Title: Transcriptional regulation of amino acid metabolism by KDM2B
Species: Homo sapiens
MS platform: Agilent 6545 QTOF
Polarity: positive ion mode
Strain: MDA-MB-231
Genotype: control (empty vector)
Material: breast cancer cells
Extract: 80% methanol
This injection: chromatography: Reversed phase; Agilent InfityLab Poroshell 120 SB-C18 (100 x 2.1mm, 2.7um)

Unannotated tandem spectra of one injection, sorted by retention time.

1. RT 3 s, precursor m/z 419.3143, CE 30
57.0709:45 71.0863:100 85.1018:54 149.0231:85 150.0273:4 167.0331:3

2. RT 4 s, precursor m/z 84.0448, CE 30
55.0552:4 56.0503:22 56.9656:1 60.0359:1 71.9525:3 84.0447:100

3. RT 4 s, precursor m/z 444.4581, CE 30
57.0709:68 61.9549:21 71.0863:84 75.0265:33 85.1018:61 93.0367:41 117.0738:98 131.0882:22 135.0833:28 152.0572:49 301.2903:89 305.3789:24 315.3073:40 357.3543:100 372.8596:23

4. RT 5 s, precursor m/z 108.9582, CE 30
55.9997:18 67.0551:100 79.0543:24 80.0503:52 81.0707:64 89.9407:24 107.0565:27

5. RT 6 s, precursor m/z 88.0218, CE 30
56.0502:4 68.0504:3 69.0707:3 70.0657:100 72.9988:10

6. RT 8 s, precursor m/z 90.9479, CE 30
55.9354:20 60.0452:14 70.0662:11 72.0818:100 72.9380:84 90.9481:47

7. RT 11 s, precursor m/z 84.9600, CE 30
56.0503:100 56.9656:14 67.0552:8 71.9525:21 84.9605:67

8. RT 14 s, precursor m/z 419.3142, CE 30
57.0710:42 71.0864:100 72.0893:4 85.1018:50 149.0233:75 150.0273:3

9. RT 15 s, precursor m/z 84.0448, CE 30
55.0552:5 56.0503:18 56.9660:2 71.9525:2 81.0777:1 84.0447:100

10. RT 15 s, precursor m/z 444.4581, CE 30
57.0709:51 61.0112:30 68.9337:28 71.8796:24 75.0265:35 81.8953:26 85.1018:27 93.0367:35 117.0738:100 131.0896:29 152.0573:64 203.8610:27 283.2816:44 301.2903:96 315.3073:38 320.8870:30 341.8954:30 353.0999:29 357.3543:71

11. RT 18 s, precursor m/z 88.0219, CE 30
56.0503:4 69.0707:3 70.0657:100 72.9988:9

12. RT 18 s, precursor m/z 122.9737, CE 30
67.0552:58 79.0550:77 80.0503:59 81.0707:84 90.9037:70 95.0494:100 96.0450:39

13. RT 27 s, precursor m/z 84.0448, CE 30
55.0551:5 56.0503:19 56.9656:2 71.9525:2 84.0447:100

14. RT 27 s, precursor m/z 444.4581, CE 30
57.0709:64 71.0863:100 75.0271:45 85.1025:53 93.0376:39 95.0160:44 99.1182:36 117.0738:84 131.0896:50 152.0573:50 245.2586:30 301.2953:98 315.3126:27 327.8794:28 357.3543:78

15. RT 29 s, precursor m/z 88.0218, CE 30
56.0506:4 69.0707:4 70.0657:100 72.9989:9

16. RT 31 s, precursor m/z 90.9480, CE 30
55.9354:25 60.0452:13 65.0395:11 72.0818:100 72.9378:73 73.0485:10 90.9482:40

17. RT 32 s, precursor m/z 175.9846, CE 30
88.0222:100 89.0254:3 114.9571:17 115.9642:9 116.9717:6 117.9800:13 130.0326:84 131.0358:5 132.9671:7 161.0085:3 161.9709:3

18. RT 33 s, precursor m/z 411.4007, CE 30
57.0709:100 61.0111:37 62.9903:11 71.0863:47 75.0271:30 77.0065:44 79.0217:18 85.1018:31 93.0376:24 95.0166:36 97.0473:20 115.0577:13 117.0735:64 121.0682:14 131.0882:16 133.0671:39 135.0833:23 177.1312:17 281.2666:26 299.2762:46 301.2903:12 357.3543:14

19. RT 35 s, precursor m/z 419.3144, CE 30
57.0710:40 71.0863:100 85.1018:56 149.0232:80 150.0273:4 167.0331:4

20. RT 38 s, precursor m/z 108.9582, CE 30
67.0553:100 79.0550:18 80.0503:63 81.0707:41 90.9037:18 106.0281:16

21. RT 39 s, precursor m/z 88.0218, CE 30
56.0502:4 68.0504:3 69.0707:3 70.0657:100 72.9989:10

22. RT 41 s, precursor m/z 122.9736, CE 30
53.0394:26 67.0552:42 79.0550:54 80.0503:58 81.0707:86 90.9037:60 95.0494:100 96.0450:26

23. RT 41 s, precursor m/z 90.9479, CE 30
55.9354:21 60.0452:19 72.0816:100 72.9379:95 73.0485:9 74.9944:18

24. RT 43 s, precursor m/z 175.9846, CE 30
86.0062:3 88.0222:100 89.0256:3 114.9560:17 115.9644:8 116.9717:7 117.9801:16 130.0327:89 131.0359:6 132.9670:7 161.0088:4 161.9689:4

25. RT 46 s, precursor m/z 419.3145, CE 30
57.0709:44 71.0863:100 85.1018:54 149.0231:88 150.0273:5 167.0352:4

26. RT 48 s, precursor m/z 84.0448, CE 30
55.0553:5 56.0503:21 70.0840:1 71.9525:3 84.0447:100

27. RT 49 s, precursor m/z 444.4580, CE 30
57.0709:82 71.0863:100 75.0265:82 77.0064:39 85.1018:69 95.0160:36 99.1173:32 103.8856:32 113.1333:32 117.0738:77 135.0833:38 152.0572:63 215.8436:37 270.0611:34 283.2816:43 301.2903:89 315.3073:58 357.3543:100

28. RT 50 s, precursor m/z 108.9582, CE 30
53.0394:35 62.0341:31 67.0552:65 79.0550:49 80.0503:100 81.0340:78

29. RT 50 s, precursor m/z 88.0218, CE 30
56.0503:4 68.0504:3 69.0706:4 70.0657:100 72.9988:9

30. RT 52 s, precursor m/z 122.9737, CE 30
67.0547:34 79.0550:72 80.0503:35 81.0707:65 90.9037:79 95.0494:100 96.0450:35

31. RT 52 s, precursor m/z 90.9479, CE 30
51.0119:8 55.9350:21 60.0452:11 72.0818:100 72.9380:80 73.0846:11 73.8810:8

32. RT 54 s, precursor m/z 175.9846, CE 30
88.0222:100 89.0254:3 114.9572:17 115.9645:9 116.9716:7 117.9800:17 130.0326:91 131.0361:6 132.9670:5 143.9590:3 161.0092:4 161.9688:4

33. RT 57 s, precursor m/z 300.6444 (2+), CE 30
57.0710:26 61.0113:11 71.0863:31 74.0608:23 75.0271:11 77.0064:8 85.1018:19 86.0607:44 93.0376:8 95.0161:7 98.0607:12 110.0599:9 117.0737:19 158.0814:17 176.0915:63 221.1236:8 246.1201:9 263.1462:100 264.1497:8 407.1909:40 425.2003:55 426.1996:9

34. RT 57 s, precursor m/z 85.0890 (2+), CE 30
55.0552:14 56.0503:31 57.0583:88 57.5598:5 58.0660:11 70.0657:38 71.0738:100 71.5755:9 71.9525:6 72.0812:5 112.1119:31

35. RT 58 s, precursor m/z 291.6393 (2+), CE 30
58.0660:6 70.0657:4 70.2904:5 74.0608:23 85.0289:6 86.0607:41 98.0608:10 110.0610:12 128.0708:4 140.0702:8 158.0813:12 176.0914:49 199.0770:5 221.1236:8 246.1203:13 256.1356:17 263.1461:64 264.1491:4 365.1688:8 390.1651:11 407.1908:100 408.1897:15

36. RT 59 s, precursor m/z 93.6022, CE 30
57.0582:52 58.0659:19 70.0662:8 71.0738:100 72.0817:25 84.0812:16 85.0891:13

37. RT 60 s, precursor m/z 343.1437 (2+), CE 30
70.0657:4 71.5524:7 73.0663:4 74.0608:17 85.0289:4 86.0607:29 98.0608:8 110.0599:5 158.0815:10 176.0913:47 177.0954:5 214.1390:100 246.1206:5 263.1458:91 264.1491:11 286.4922:4 291.1427:13 305.1108:4 321.1543:12 466.2072:5 510.1952:17 676.0638:4

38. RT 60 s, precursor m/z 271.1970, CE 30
57.0705:1 189.1565:1 212.1618:1 224.1609:1 240.9164:1 241.1861:2 243.2023:7 244.2055:1 258.9264:1 260.9615:1 271.1970:100

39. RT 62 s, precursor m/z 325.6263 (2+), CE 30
70.1414:21 74.0609:44 98.0608:18 140.0702:13 158.0815:13 173.0726:14 176.0916:54 179.5868:35 182.0661:15 185.0712:12 186.0791:43 192.0793:11 195.0860:18 206.0764:14 215.0816:19 246.1206:16 263.1461:100 303.1245:34 333.1508:11 371.1523:46 372.1573:17 407.1906:16

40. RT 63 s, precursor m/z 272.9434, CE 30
90.9777:100 204.9582:4

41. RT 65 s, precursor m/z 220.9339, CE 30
90.9769:100

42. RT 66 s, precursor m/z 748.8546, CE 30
90.9769:51 106.9505:4 158.9636:51 204.9557:8 226.9527:100 272.9462:71 273.9453:8 340.9323:10

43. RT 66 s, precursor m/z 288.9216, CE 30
90.9770:100 186.9116:34 204.9223:5 220.9335:11

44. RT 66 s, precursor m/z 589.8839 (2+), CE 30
90.9769:100 106.9515:21 158.9636:63 226.9526:73 254.8995:21 270.8750:43 272.9420:20 316.8694:43 322.8861:58 338.8581:52 350.8329:96 373.8308:19 386.8074:14 390.8730:24 408.7919:23 418.8202:28 430.8007:16 458.8586:39 526.8467:38 544.7702:16 554.7317:28 612.7534:27

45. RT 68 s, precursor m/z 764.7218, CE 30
80.9483:100 82.9456:31 90.9769:7 96.9222:64 98.9192:22 112.8961:25 114.8928:15 198.8614:6 208.8910:6 256.8212:10 258.8191:13 266.8489:7 302.8278:29 304.8279:10 318.8037:13 360.7862:16 362.7845:5 376.7618:9 378.7603:7 418.7464:13 476.7043:14 612.7352:8

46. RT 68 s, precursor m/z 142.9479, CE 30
82.9456:32 124.9376:87 135.0134:32 140.0686:28 142.9487:100

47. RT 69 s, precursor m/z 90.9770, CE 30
69.5986:69 72.8317:100 74.6525:75

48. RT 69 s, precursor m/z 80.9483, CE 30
51.0088:1 51.6474:1 80.9483:100

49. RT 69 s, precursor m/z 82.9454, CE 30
53.0306:1 61.0193:1 66.9252:1 71.0301:3 82.9456:100

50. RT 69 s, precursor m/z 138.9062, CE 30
71.6766:5 80.9484:100

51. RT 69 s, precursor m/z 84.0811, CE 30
55.0552:3 56.0502:4 84.0813:100

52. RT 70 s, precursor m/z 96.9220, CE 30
71.3399:6 96.9223:100

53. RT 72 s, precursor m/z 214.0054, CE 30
80.9484:1 96.9223:10 98.9192:6 124.9375:2 141.0008:1 195.9958:2 214.0056:100

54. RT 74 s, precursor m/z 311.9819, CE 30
164.9299:100 191.0405:7 192.0237:9 214.0054:21

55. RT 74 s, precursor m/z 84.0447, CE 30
55.0552:1 56.0503:36 57.0341:1 84.0447:100

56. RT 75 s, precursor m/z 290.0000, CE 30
62.9828:5 124.9375:4 142.9487:64 169.9853:12 174.0135:12 174.9975:7 191.0408:9 192.0238:100

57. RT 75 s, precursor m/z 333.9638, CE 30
142.9485:5 164.9299:62 214.0055:100 215.0097:3 315.9558:5 333.9653:6

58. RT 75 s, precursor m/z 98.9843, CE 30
80.9746:3 98.9845:100

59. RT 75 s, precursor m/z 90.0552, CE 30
71.0692:6 72.0817:99 90.0556:100

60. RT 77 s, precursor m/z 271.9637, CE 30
96.9223:3 164.9300:6 214.0056:100 271.9657:4

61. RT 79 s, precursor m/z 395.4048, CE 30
57.0710:31 61.0111:17 71.0864:44 75.0270:20 80.9483:22 82.9456:12 85.1018:26 93.0376:14 95.0169:11 96.9223:15 98.9192:10 105.0737:9 117.0736:28 160.0351:25 164.9300:100 180.9041:40 222.8899:10 244.8698:29 288.8616:10 304.8344:21 322.8477:11 335.0975:25

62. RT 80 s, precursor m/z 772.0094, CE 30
71.0079:9 80.9490:10 142.9487:6 164.9297:13 222.9151:13 244.8983:30 318.9387:10 328.0192:15 350.9946:23 358.9293:85 369.0043:8 425.9910:7 447.9802:33 448.9799:11 452.9400:11 470.9600:100 471.9597:8 562.0031:91 563.0145:8 631.0348:14 674.0369:86 675.0314:11

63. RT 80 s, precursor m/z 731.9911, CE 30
164.9300:10 244.8983:9 266.8774:53 308.8908:17 338.8988:23 358.9280:24 368.0116:39 380.9092:24 447.9723:13 449.9308:24 469.9632:22 470.9611:34 479.0400:11 492.9402:100 493.9370:9 519.9965:11 541.9812:15 562.0058:14 580.9819:9 631.0320:39 674.0398:13 696.0239:37
